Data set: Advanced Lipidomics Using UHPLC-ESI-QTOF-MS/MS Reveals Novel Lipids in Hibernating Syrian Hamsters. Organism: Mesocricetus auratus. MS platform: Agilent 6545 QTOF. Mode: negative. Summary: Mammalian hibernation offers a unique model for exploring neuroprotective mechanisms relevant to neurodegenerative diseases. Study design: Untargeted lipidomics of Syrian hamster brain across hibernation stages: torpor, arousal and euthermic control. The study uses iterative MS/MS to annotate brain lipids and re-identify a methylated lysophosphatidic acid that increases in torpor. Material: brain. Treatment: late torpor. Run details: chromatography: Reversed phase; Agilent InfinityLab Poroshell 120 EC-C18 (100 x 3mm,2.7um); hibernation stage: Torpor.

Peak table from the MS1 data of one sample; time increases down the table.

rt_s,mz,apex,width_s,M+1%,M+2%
263,590.477,1.1e3,2,-,-
263,650.499,1.0e3,2,-,-
264,523.363,1.9e3,4,-,-
264,541.373,1.2e3,5,-,-
264,703.572,1.7e3,12,-,-
265,830.517,8.0e3,10,48,-
265,293.176,4.0e3,17,-,-
265,481.323,2.6e3,106,-,-
265,383.315,2.2e3,26,-,-
265,763.503,1.4e3,9,57,-
265,805.515,1.2e3,26,-,-
265,840.501,1.0e3,3,-,-
265,912.520,1.0e3,20,-,-
265,387.311,9.8e2,3,-,-
265,469.295,3.5e3,80,-,-
265,802.498,3.0e3,18,56,-
265,507.354,3.0e3,107,-,-
265,408.283,2.0e3,76,-,-
265,381.314,1.0e3,2,-,-
265,725.517,1.0e3,15,-,-
266,510.341,8.0e3,3,-,-
266,721.488,2.1e3,22,64,-
266,509.347,2.1e3,5,-,-
266,739.498,1.8e3,18,51,29
266,809.518,1.8e3,36,-,-
266,398.334,1.3e3,31,-,-
266,529.373,1.1e3,3,-,-
266,808.511,1.0e3,9,-,-
266,692.555,9.8e2,19,-,-
266,825.515,2.1e3,32,-,-
266,723.502,1.6e3,11,37,-
266,747.499,1.3e3,33,60,-
266,783.520,1.2e3,6,-,-
266,608.489,1.1e3,6,-,-
266,914.571,1.0e3,14,70,-
266,697.488,1.0e3,14,-,-
267,257.238,2.2e3,46,-,-
267,689.556,1.4e3,16,55,-
267,559.384,1.2e3,5,-,-
267,781.507,1.1e3,19,-,-
